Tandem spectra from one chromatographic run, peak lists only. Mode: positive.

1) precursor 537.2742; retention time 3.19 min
Product m/z: 70.029,84.047,120.052,129.075,136.049,169.111,197.110,217.114,226.137,240.117,245.113,263.124,264.127,389.177
Relative intensity: 0.21,0.13,0.12,0.22,0.18,0.22,0.11,0.12,0.21,0.14,0.13,1.00,0.18,0.20

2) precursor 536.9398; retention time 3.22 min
Product m/z: 70.029,120.051,129.075,136.049,169.110,197.107,226.137,240.119,245.111,263.125,264.129,371.169,389.176,461.182
Relative intensity: 0.22,0.23,0.31,0.14,0.31,0.18,0.23,0.14,0.15,1.00,0.16,0.16,0.17,0.17

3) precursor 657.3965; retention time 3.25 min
Product m/z: 70.029,84.047,129.074,169.111,171.126,197.109,199.123,263.124,360.182,361.184
Relative intensity: 0.08,0.04,0.05,0.04,0.08,0.05,0.10,0.38,1.00,0.14

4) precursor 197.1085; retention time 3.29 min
Product m/z: 70.029,72.047,98.028,100.045,112.001,124.084,124.993,141.114,153.041,154.049,155.053,169.111,195.092,197.108
Relative intensity: 0.51,0.07,0.70,0.12,0.07,0.54,0.08,0.11,0.11,1.00,0.10,0.36,0.11,0.33

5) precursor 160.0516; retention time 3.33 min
Product m/z: 83.981,92.988,98.943,112.962,115.025,117.029,121.005,130.038,131.043,132.054,142.038,143.048,158.036,160.052
Relative intensity: 0.13,0.41,0.12,0.15,0.24,0.27,0.09,1.00,0.15,0.22,0.12,0.22,0.15,0.49

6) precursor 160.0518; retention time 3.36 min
Product m/z: 83.982,91.022,92.988,111.998,115.024,117.028,121.003,130.038,130.975,131.043,132.054,143.047,148.988,160.050
Relative intensity: 0.16,0.06,0.58,0.20,0.23,0.16,0.08,1.00,0.10,0.14,0.29,0.35,0.06,0.42

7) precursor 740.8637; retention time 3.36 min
Product m/z: 86.064,120.052,166.064,189.064,197.111,217.115,226.137,233.084,245.111,263.123,622.028,645.013,646.008,714.391
Relative intensity: 0.13,0.20,0.11,0.11,0.12,0.13,0.12,0.10,0.10,1.00,0.25,0.14,0.11,0.11

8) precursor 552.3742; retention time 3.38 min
Product m/z: 70.029,86.063,183.128,211.126,212.126,229.137,230.141,324.216,342.231,552.374
Relative intensity: 0.08,0.05,0.32,0.47,0.07,1.00,0.11,0.09,0.04,0.11

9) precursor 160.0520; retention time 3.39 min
Product m/z: 83.982,92.989,98.990,111.998,112.960,115.024,117.028,121.004,130.038,131.044,132.052,142.040,143.048,160.052
Relative intensity: 0.11,0.39,0.14,0.13,0.12,0.15,0.19,0.10,1.00,0.19,0.24,0.11,0.30,0.36

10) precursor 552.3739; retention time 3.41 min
Product m/z: 70.028,129.074,130.974,148.987,183.127,184.131,211.125,212.129,229.137,230.140,324.218,475.197,476.205,552.374
Relative intensity: 0.05,0.05,0.05,0.05,0.47,0.08,0.58,0.09,1.00,0.15,0.09,0.13,0.07,0.12

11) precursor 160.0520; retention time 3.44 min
Product m/z: 82.947,83.982,92.988,98.944,111.999,115.025,117.028,130.038,130.974,131.044,132.053,142.041,143.046,160.052
Relative intensity: 0.09,0.07,0.34,0.06,0.14,0.09,0.18,1.00,0.10,0.12,0.25,0.07,0.21,0.30

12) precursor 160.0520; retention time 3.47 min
Product m/z: 82.947,92.988,98.943,111.999,115.026,116.028,117.028,121.006,130.038,131.043,132.052,143.049,148.987,160.051
Relative intensity: 0.08,0.34,0.06,0.12,0.14,0.05,0.08,0.07,1.00,0.15,0.15,0.11,0.10,0.31

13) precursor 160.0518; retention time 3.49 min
Product m/z: 83.981,92.989,112.000,112.961,115.025,117.029,130.038,130.974,131.042,132.054,142.038,143.048,148.988,160.054
Relative intensity: 0.11,0.52,0.14,0.09,0.33,0.23,1.00,0.09,0.25,0.16,0.14,0.25,0.12,0.31

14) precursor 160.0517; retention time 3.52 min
Product m/z: 92.987,112.000,112.961,115.024,117.029,130.038,130.974,131.041,132.054,142.038,143.046,144.051,148.988,160.052
Relative intensity: 0.31,0.14,0.07,0.22,0.17,1.00,0.14,0.08,0.20,0.08,0.26,0.06,0.18,0.34

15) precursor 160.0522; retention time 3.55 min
Product m/z: 83.981,92.988,111.999,112.961,115.025,117.029,130.038,130.974,131.044,132.054,142.040,143.048,148.988,160.052
Relative intensity: 0.14,0.40,0.24,0.11,0.30,0.10,1.00,0.10,0.15,0.25,0.08,0.27,0.08,0.32

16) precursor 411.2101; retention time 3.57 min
Product m/z: 70.030,120.052,130.976,148.989,167.002,167.046,191.002,209.071,391.188,393.199,394.197,395.221,409.194,411.210
Relative intensity: 0.06,0.07,0.12,0.07,0.05,0.06,0.10,0.05,0.12,0.24,0.05,0.06,0.52,1.00

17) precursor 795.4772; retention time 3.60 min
Product m/z: 70.030,86.063,129.078,136.051,155.059,171.040,172.043,209.073,211.128,227.088,231.150,280.152,644.011,795.472
Relative intensity: 0.06,0.14,0.06,0.08,0.06,1.00,0.19,0.07,0.07,0.10,0.08,0.09,0.12,0.07

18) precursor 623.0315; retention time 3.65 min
Product m/z: 289.931,331.944,351.952,393.964,413.971,415.966,455.982,457.979,475.990,477.986,540.004,541.007,558.016,623.032
Relative intensity: 0.08,0.13,0.08,0.24,0.14,0.13,0.19,0.06,0.23,0.40,0.96,0.12,0.31,1.00

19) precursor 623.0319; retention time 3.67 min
Product m/z: 289.930,331.943,351.951,393.963,413.970,415.967,455.982,457.979,475.990,477.985,540.004,541.007,558.016,623.032
Relative intensity: 0.06,0.10,0.08,0.20,0.13,0.12,0.18,0.06,0.18,0.34,0.91,0.10,0.26,1.00

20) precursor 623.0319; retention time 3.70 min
Product m/z: 289.931,331.943,351.950,393.963,413.970,415.965,455.982,457.979,475.989,477.985,540.004,541.007,558.015,623.031
Relative intensity: 0.06,0.11,0.10,0.21,0.14,0.13,0.19,0.06,0.22,0.37,0.93,0.10,0.30,1.00

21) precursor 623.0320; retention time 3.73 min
Product m/z: 289.929,331.945,351.950,393.964,413.970,415.967,455.983,457.979,475.990,477.985,540.004,541.007,558.016,623.031
Relative intensity: 0.08,0.12,0.08,0.22,0.15,0.13,0.18,0.06,0.20,0.37,0.95,0.09,0.30,1.00

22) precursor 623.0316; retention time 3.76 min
Product m/z: 289.931,331.944,351.951,393.963,413.970,415.967,455.982,457.978,475.989,477.985,540.004,541.007,558.015,623.031
Relative intensity: 0.06,0.11,0.09,0.22,0.13,0.12,0.18,0.06,0.20,0.35,0.88,0.11,0.32,1.00

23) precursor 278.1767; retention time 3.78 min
Product m/z: 91.022,105.040,117.041,129.043,155.061,178.056,179.063,191.065,203.066,204.073,205.082,218.091,233.115,278.176
Relative intensity: 0.45,0.58,0.66,0.24,0.39,0.28,0.35,1.00,0.30,0.35,0.55,0.66,0.82,0.39

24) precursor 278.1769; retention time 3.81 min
Product m/z: 91.022,105.039,117.041,155.061,178.056,179.064,191.065,192.071,203.066,204.074,205.082,218.091,233.116,278.176
Relative intensity: 0.54,0.59,0.72,0.41,0.29,0.39,1.00,0.27,0.31,0.34,0.55,0.70,0.76,0.36

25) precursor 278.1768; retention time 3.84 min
Product m/z: 91.022,105.040,117.041,155.061,178.056,179.064,191.065,192.071,203.066,204.074,205.082,218.091,233.116,278.177
Relative intensity: 0.56,0.62,0.72,0.39,0.30,0.38,1.00,0.27,0.34,0.32,0.59,0.73,0.71,0.34

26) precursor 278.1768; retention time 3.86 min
Product m/z: 91.022,105.039,117.041,155.061,178.056,179.064,191.065,192.070,203.067,204.073,205.081,218.091,233.115,278.177
Relative intensity: 0.52,0.61,0.74,0.44,0.31,0.36,1.00,0.33,0.30,0.33,0.63,0.68,0.77,0.30

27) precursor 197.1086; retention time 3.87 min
Product m/z: 70.029,72.046,98.029,98.944,99.031,100.045,124.084,127.059,141.109,153.043,154.050,169.111,180.081,197.108
Relative intensity: 0.38,0.16,0.45,0.07,0.08,0.07,0.44,0.06,0.06,0.14,1.00,0.27,0.06,0.40

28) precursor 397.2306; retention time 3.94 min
Product m/z: 95.052,119.057,130.975,148.986,211.120,247.067,261.103,297.133,339.186,377.200,378.200,379.221,395.218,397.229
Relative intensity: 0.04,0.05,0.10,0.05,0.03,0.06,0.03,0.04,0.04,0.09,0.05,0.15,0.52,1.00

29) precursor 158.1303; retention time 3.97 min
Product m/z: 72.902,83.982,92.988,98.943,102.059,103.027,111.999,112.961,115.025,117.028,130.038,132.053,143.048,158.130
Relative intensity: 0.08,0.18,0.41,0.07,0.12,0.07,0.13,0.14,0.17,0.07,1.00,0.11,0.19,0.28

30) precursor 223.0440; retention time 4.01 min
Product m/z: 73.011,151.000,169.012,190.981,191.981,192.981,196.955,207.013,208.015,208.993,209.994,210.992
Relative intensity: 0.04,0.06,0.11,0.57,0.07,0.05,0.06,0.62,0.09,1.00,0.15,0.09

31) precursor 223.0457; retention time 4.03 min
Product m/z: 73.011,91.024,150.999,169.011,190.980,191.982,196.956,207.013,208.014,208.992,209.993,210.992,214.969
Relative intensity: 0.07,0.05,0.06,0.11,0.59,0.07,0.06,0.58,0.11,1.00,0.17,0.08,0.05

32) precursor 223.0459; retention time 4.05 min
Product m/z: 73.012,151.000,169.012,190.981,191.981,192.979,196.954,207.013,208.014,208.993,209.992,210.990,214.967
Relative intensity: 0.06,0.06,0.10,0.56,0.09,0.05,0.07,0.52,0.08,1.00,0.15,0.08,0.05

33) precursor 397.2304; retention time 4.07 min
Product m/z: 130.977,148.986,169.047,171.038,193.064,250.160,279.082,325.170,377.205,379.218,379.301,380.226,395.216,397.230
Relative intensity: 0.03,0.03,0.03,0.04,0.03,0.05,0.03,0.03,0.05,0.12,0.04,0.03,0.40,1.00

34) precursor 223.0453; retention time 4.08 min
Product m/z: 73.011,151.000,169.013,190.981,191.982,192.980,195.081,196.956,207.014,208.016,208.992,209.993,210.991,214.967
Relative intensity: 0.09,0.09,0.08,0.70,0.07,0.08,0.07,0.07,0.60,0.10,1.00,0.20,0.09,0.07

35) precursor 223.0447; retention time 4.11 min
Product m/z: 91.022,98.943,130.975,151.000,169.012,189.002,190.980,191.979,195.082,207.013,208.993,209.994,210.989,214.967
Relative intensity: 0.07,0.09,0.07,0.08,0.12,0.07,0.52,0.07,0.08,0.54,1.00,0.20,0.10,0.07

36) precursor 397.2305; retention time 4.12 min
Product m/z: 130.975,148.987,165.066,167.000,171.037,211.053,297.174,353.202,377.202,378.221,379.224,379.307,395.215,397.232
Relative intensity: 0.11,0.07,0.04,0.06,0.07,0.05,0.07,0.05,0.16,0.05,0.16,0.13,1.00,0.90

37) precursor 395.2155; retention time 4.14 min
Product m/z: 84.044,130.974,148.987,167.001,171.037,179.081,187.009,197.107,205.018,245.078,377.201,379.219,393.199,395.215
Relative intensity: 0.03,0.04,0.06,0.05,0.04,0.03,0.05,0.06,0.03,0.03,0.07,0.08,0.07,1.00

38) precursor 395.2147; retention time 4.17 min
Product m/z: 130.974,148.990,169.000,171.038,186.997,197.110,225.024,227.016,284.999,377.203,379.221,379.315,393.202,395.215
Relative intensity: 0.09,0.08,0.05,0.04,0.03,0.05,0.08,0.03,0.06,0.17,0.09,0.03,0.05,1.00

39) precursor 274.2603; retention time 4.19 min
Product m/z: 70.029,88.043,102.060,106.056,212.218,230.230,256.248,257.250,274.260
Relative intensity: 0.03,0.10,0.04,0.08,0.02,0.03,0.18,0.02,1.00

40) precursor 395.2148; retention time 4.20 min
Product m/z: 130.973,148.989,171.040,197.108,225.025,266.076,377.204,378.207,379.219,379.300,393.203,395.215
Relative intensity: 0.06,0.03,0.05,0.05,0.03,0.03,0.10,0.03,0.04,0.06,0.05,1.00

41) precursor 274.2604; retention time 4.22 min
Product m/z: 70.029,88.043,102.060,106.056,212.220,230.231,256.248,257.251,274.260
Relative intensity: 0.03,0.11,0.04,0.07,0.01,0.04,0.19,0.02,1.00

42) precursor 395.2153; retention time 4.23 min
Product m/z: 109.072,130.977,148.988,171.042,197.108,261.130,335.175,377.203,379.215,379.303,393.205,395.216
Relative intensity: 0.04,0.05,0.09,0.11,0.05,0.03,0.03,0.11,0.07,0.07,0.04,1.00

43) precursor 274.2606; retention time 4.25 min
Product m/z: 70.029,88.042,102.061,106.056,117.041,130.974,132.932,148.988,179.084,212.218,230.232,256.249,257.248,274.260
Relative intensity: 0.03,0.07,0.06,0.10,0.02,0.04,0.02,0.02,0.04,0.02,0.05,0.19,0.03,1.00

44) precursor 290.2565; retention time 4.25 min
Product m/z: 88.042,118.058,242.231,243.234,290.256
Relative intensity: 0.19,0.08,1.00,0.11,0.32

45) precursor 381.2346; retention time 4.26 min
Product m/z: 112.000,124.993,130.976,148.987,169.071,211.124,363.223,379.215,381.233
Relative intensity: 0.07,0.06,0.11,0.10,0.06,0.10,0.06,0.09,1.00

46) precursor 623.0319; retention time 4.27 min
Product m/z: 289.931,331.944,351.951,393.963,413.970,415.967,455.982,457.977,475.990,477.985,540.004,541.008,558.015,623.031
Relative intensity: 0.06,0.09,0.08,0.19,0.12,0.12,0.19,0.06,0.21,0.33,0.93,0.10,0.30,1.00

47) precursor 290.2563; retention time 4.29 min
Product m/z: 88.042,116.042,118.058,123.087,130.976,148.988,166.999,202.086,210.205,242.232,243.235,272.243,288.240,290.256
Relative intensity: 0.15,0.09,0.10,0.05,0.07,0.06,0.05,0.06,0.06,1.00,0.13,0.07,0.10,0.39

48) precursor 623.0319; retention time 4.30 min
Product m/z: 289.930,331.944,351.951,393.964,413.971,415.967,455.983,457.979,475.990,477.985,540.004,541.008,558.015,623.032
Relative intensity: 0.07,0.11,0.09,0.22,0.15,0.12,0.18,0.06,0.21,0.36,0.96,0.10,0.31,1.00

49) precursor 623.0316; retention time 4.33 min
Product m/z: 289.930,331.943,351.951,393.964,413.971,415.965,455.982,457.979,475.990,477.985,540.004,541.006,558.014,623.031
Relative intensity: 0.06,0.11,0.08,0.21,0.12,0.11,0.16,0.05,0.20,0.36,0.86,0.10,0.29,1.00

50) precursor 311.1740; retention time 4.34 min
Product m/z: 111.015,153.030,181.027,181.101,191.085,209.099,210.101,237.095
Relative intensity: 0.09,0.19,0.05,0.07,0.11,1.00,0.14,0.18

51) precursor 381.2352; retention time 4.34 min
Product m/z: 109.036,123.015,134.968,148.987,150.988,167.000,171.041,225.048,379.211,381.235
Relative intensity: 0.04,0.05,0.04,0.10,0.04,0.04,0.05,0.04,0.04,1.00

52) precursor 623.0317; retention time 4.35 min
Product m/z: 289.930,331.944,351.951,393.963,413.970,415.965,455.983,457.979,475.990,477.986,540.004,541.007,558.016,623.031
Relative intensity: 0.06,0.11,0.08,0.22,0.13,0.13,0.17,0.06,0.21,0.35,0.87,0.09,0.29,1.00

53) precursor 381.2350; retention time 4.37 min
Product m/z: 130.973,148.986,169.075,171.041,211.127,291.178,303.112,324.318,363.225,379.216,381.234
Relative intensity: 0.06,0.07,0.04,0.10,0.16,0.06,0.04,0.05,0.07,0.08,1.00

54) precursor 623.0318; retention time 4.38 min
Product m/z: 289.930,331.944,351.951,393.963,413.971,415.966,455.983,457.979,475.989,477.985,540.003,541.007,558.015,623.031
Relative intensity: 0.07,0.13,0.08,0.23,0.14,0.13,0.19,0.07,0.21,0.36,0.94,0.10,0.31,1.00

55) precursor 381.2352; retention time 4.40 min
Product m/z: 130.976,148.987,166.997,211.126,223.029,252.066,363.221,365.236,379.216,381.235
Relative intensity: 0.05,0.04,0.05,0.07,0.07,0.04,0.05,0.05,0.04,1.00

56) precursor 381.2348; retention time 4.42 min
Product m/z: 130.973,148.987,268.083,335.132,363.223,381.236
Relative intensity: 0.05,0.07,0.04,0.03,0.10,1.00

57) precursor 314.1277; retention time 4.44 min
Product m/z: 184.090,212.088,256.248,268.083,269.086,286.095
Relative intensity: 0.05,0.11,0.05,1.00,0.19,0.08

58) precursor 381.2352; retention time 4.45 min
Product m/z: 130.974,148.986,171.041,211.124,325.160,363.221,364.227,365.239,379.232,381.235
Relative intensity: 0.10,0.08,0.08,0.05,0.04,0.05,0.07,0.06,0.06,1.00

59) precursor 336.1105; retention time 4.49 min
Product m/z: 130.975,148.988,150.982,163.050,167.003,177.068,193.099,235.150,249.167,263.150,291.180,308.074,334.200,336.109
Relative intensity: 0.09,0.05,0.05,0.04,0.05,0.05,0.04,0.04,0.06,0.05,0.05,0.09,0.04,1.00

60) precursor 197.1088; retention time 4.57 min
Product m/z: 70.029,72.045,95.017,98.028,100.045,121.000,124.084,149.034,153.042,154.049,155.056,167.051,169.111,197.108
Relative intensity: 0.51,0.12,0.80,0.46,0.14,0.94,0.58,0.17,0.17,1.00,0.12,0.10,0.29,0.24

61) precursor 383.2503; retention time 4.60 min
Product m/z: 130.975,148.987,167.000,171.038,363.222,365.246,381.234,383.250
Relative intensity: 0.03,0.04,0.03,0.04,0.06,0.03,0.64,1.00

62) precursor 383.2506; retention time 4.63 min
Product m/z: 130.977,137.036,148.987,167.000,171.039,197.108,211.120,363.224,365.239,381.237,383.251
Relative intensity: 0.03,0.03,0.05,0.02,0.02,0.04,0.02,0.03,0.03,0.54,1.00

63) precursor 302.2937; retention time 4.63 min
Product m/z: 70.029,88.043,102.061,106.055,107.058,130.975,148.987,150.948,179.086,240.249,258.265,284.280,285.285,302.293
Relative intensity: 0.01,0.10,0.04,0.12,0.02,0.02,0.02,0.02,0.01,0.01,0.05,0.16,0.03,1.00

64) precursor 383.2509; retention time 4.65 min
Product m/z: 130.973,167.004,365.237,381.235,383.250
Relative intensity: 0.04,0.06,0.06,1.00,0.93

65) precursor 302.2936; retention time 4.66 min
Product m/z: 70.028,76.970,88.043,102.059,106.055,130.977,132.936,148.987,179.085,224.993,258.263,284.281,285.284,302.293
Relative intensity: 0.02,0.02,0.07,0.03,0.10,0.03,0.01,0.02,0.01,0.01,0.02,0.19,0.03,1.00

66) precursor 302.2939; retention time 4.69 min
Product m/z: 88.043,94.983,102.062,113.991,130.973,148.989,154.996,170.992,179.087,201.027,247.079,282.271,284.281,302.294
Relative intensity: 0.06,0.05,0.09,0.07,0.07,0.12,0.06,0.06,0.10,0.05,0.05,0.06,0.12,1.00

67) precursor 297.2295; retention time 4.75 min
Product m/z: 73.011,95.055,225.026,227.006,248.975,265.005,266.007,266.985,267.984,268.974,281.037,283.017,284.019,285.014
Relative intensity: 0.09,0.07,0.40,0.11,0.13,0.44,0.07,0.67,0.13,0.07,0.32,1.00,0.30,0.11

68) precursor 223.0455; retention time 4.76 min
Product m/z: 73.011,91.023,132.987,150.999,169.013,190.980,191.981,196.957,207.013,208.014,208.993,209.994,210.990,214.968
Relative intensity: 0.05,0.06,0.05,0.09,0.09,0.65,0.10,0.08,0.63,0.13,1.00,0.14,0.07,0.07

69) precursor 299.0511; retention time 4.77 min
Product m/z: 73.011,225.026,227.006,248.972,265.006,266.985,267.986,268.982,281.038,282.265,283.017,284.018,285.013,299.049
Relative intensity: 0.08,0.45,0.08,0.12,0.31,0.71,0.28,0.15,0.24,0.11,0.97,0.24,0.13,1.00

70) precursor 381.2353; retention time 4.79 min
Product m/z: 148.988,186.006,211.124,320.246,321.248,363.220,379.217,381.234
Relative intensity: 0.03,0.02,0.03,0.09,0.02,0.06,0.04,1.00

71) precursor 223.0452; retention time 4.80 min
Product m/z: 91.025,148.992,151.003,167.007,169.010,170.994,190.981,191.982,196.956,196.996,207.013,208.014,208.993,209.993
Relative intensity: 0.05,0.06,0.05,0.04,0.22,0.06,0.61,0.17,0.07,0.11,0.59,0.09,1.00,0.11

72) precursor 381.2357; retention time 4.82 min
Product m/z: 130.976,131.055,148.987,171.039,211.126,320.244,321.241,363.225,365.253,379.219,381.235
Relative intensity: 0.04,0.02,0.06,0.02,0.03,0.09,0.02,0.09,0.02,0.02,1.00

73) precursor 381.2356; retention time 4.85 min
Product m/z: 130.972,148.987,166.998,169.076,212.127,320.244,321.245,363.220,381.235
Relative intensity: 0.04,0.04,0.03,0.03,0.03,0.24,0.09,0.05,1.00

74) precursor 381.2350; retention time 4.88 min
Product m/z: 130.977,148.986,320.246,363.222,381.234
Relative intensity: 0.05,0.04,0.27,0.08,1.00

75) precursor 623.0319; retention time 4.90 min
Product m/z: 289.931,331.943,351.951,393.964,413.971,415.966,455.983,457.980,475.989,477.986,540.004,541.008,558.015,623.032
Relative intensity: 0.06,0.11,0.08,0.22,0.14,0.12,0.15,0.05,0.21,0.33,0.90,0.11,0.29,1.00

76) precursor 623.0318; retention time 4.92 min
Product m/z: 289.930,331.943,351.951,393.963,413.970,415.966,455.982,457.978,475.989,477.985,540.004,541.005,558.015,623.032
Relative intensity: 0.06,0.11,0.08,0.21,0.12,0.12,0.18,0.06,0.21,0.35,0.89,0.11,0.29,1.00

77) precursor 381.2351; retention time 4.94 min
Product m/z: 79.018,95.054,130.975,148.985,166.998,211.124,223.034,321.231,363.222,381.235
Relative intensity: 0.04,0.04,0.04,0.04,0.06,0.05,0.05,0.04,0.07,1.00

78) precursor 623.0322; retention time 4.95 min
Product m/z: 289.930,331.943,351.952,393.964,413.970,415.966,455.982,457.979,475.989,477.985,540.004,541.008,558.015,623.031
Relative intensity: 0.06,0.11,0.09,0.22,0.14,0.12,0.18,0.06,0.21,0.34,0.93,0.10,0.30,1.00

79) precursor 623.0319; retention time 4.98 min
Product m/z: 289.929,331.944,351.951,393.963,413.970,415.966,455.982,457.979,475.989,477.985,540.004,541.006,558.015,623.031
Relative intensity: 0.07,0.11,0.07,0.19,0.11,0.12,0.19,0.06,0.20,0.32,0.91,0.09,0.29,1.00

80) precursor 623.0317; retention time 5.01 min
Product m/z: 289.930,331.944,351.950,393.964,413.971,415.965,455.983,457.980,475.991,477.985,540.004,541.006,558.016,623.032
Relative intensity: 0.07,0.11,0.08,0.22,0.13,0.14,0.19,0.06,0.21,0.38,0.93,0.10,0.31,1.00

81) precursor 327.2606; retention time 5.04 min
Product m/z: 70.029,76.970,88.043,94.984,95.055,106.057,125.997,130.974,131.027,143.025,150.002,309.248,312.314,327.262
Relative intensity: 0.07,1.00,0.08,0.47,0.09,0.10,0.07,0.15,0.07,0.08,0.09,0.10,0.32,0.26

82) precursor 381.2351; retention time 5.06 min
Product m/z: 130.978,148.987,263.150,363.227,379.270,381.236
Relative intensity: 0.07,0.06,0.05,0.06,0.05,1.00

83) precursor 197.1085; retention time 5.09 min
Product m/z: 70.030,72.045,98.028,100.044,124.085,137.047,137.077,141.114,153.043,154.049,155.052,169.109,180.080,197.107
Relative intensity: 0.44,0.34,0.69,0.23,0.32,0.07,0.07,0.08,0.23,1.00,0.11,0.46,0.12,0.39

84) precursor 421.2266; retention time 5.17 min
Product m/z: 130.975,141.065,146.957,148.988,167.000,203.023,221.037,321.131,322.137,415.970,421.227
Relative intensity: 0.12,0.04,0.58,0.10,0.11,0.08,0.39,0.88,0.19,0.04,1.00

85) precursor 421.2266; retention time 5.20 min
Product m/z: 112.963,130.974,141.064,146.957,148.989,167.000,203.024,211.126,221.037,222.038,223.041,321.133,322.134,421.226
Relative intensity: 0.05,0.16,0.03,0.57,0.16,0.06,0.16,0.03,0.39,0.03,0.03,0.68,0.05,1.00

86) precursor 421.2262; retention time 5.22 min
Product m/z: 112.963,130.976,146.957,148.987,164.970,166.998,203.024,211.126,221.037,321.132,322.135,393.964,419.273,421.225
Relative intensity: 0.04,0.14,0.54,0.16,0.04,0.07,0.12,0.04,0.34,0.71,0.10,0.04,0.03,1.00

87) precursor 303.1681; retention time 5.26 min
Product m/z: 120.986,136.982,137.984,152.979,154.994,155.993,156.977,170.991,171.994,172.990,203.073,221.085,237.081,303.168
Relative intensity: 0.41,0.38,0.07,0.32,0.29,0.04,0.05,1.00,0.06,0.05,0.06,0.11,0.18,0.05

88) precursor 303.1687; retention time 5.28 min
Product m/z: 118.969,120.986,122.984,136.983,137.983,152.979,154.995,156.975,170.992,171.992,172.989,221.086,237.080,303.172
Relative intensity: 0.06,0.37,0.05,0.36,0.04,0.38,0.34,0.07,1.00,0.14,0.05,0.08,0.10,0.04

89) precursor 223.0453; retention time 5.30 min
Product m/z: 73.012,151.000,169.009,180.959,190.981,191.983,192.984,194.978,196.956,207.014,208.016,208.993,209.994,210.990
Relative intensity: 0.10,0.09,0.09,0.06,0.52,0.11,0.05,0.05,0.07,0.69,0.10,1.00,0.25,0.13

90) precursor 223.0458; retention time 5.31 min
Product m/z: 121.035,166.998,169.012,171.005,190.981,191.984,196.956,207.012,208.016,208.992,209.991,210.990
Relative intensity: 0.07,0.07,0.19,0.07,0.61,0.19,0.11,0.79,0.13,1.00,0.10,0.11

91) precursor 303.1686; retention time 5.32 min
Product m/z: 120.984,136.982,137.987,138.960,138.982,152.979,154.996,170.992,171.993,172.988,203.074,219.067,221.083,237.080
Relative intensity: 0.40,0.56,0.11,0.12,0.08,0.61,0.37,1.00,0.10,0.13,0.09,0.08,0.10,0.21

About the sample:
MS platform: impact HD
Study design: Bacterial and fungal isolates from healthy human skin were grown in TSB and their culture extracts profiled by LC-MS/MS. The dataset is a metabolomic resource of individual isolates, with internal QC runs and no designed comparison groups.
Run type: pooled QC
Project: Human Skin Microbiome Isolates
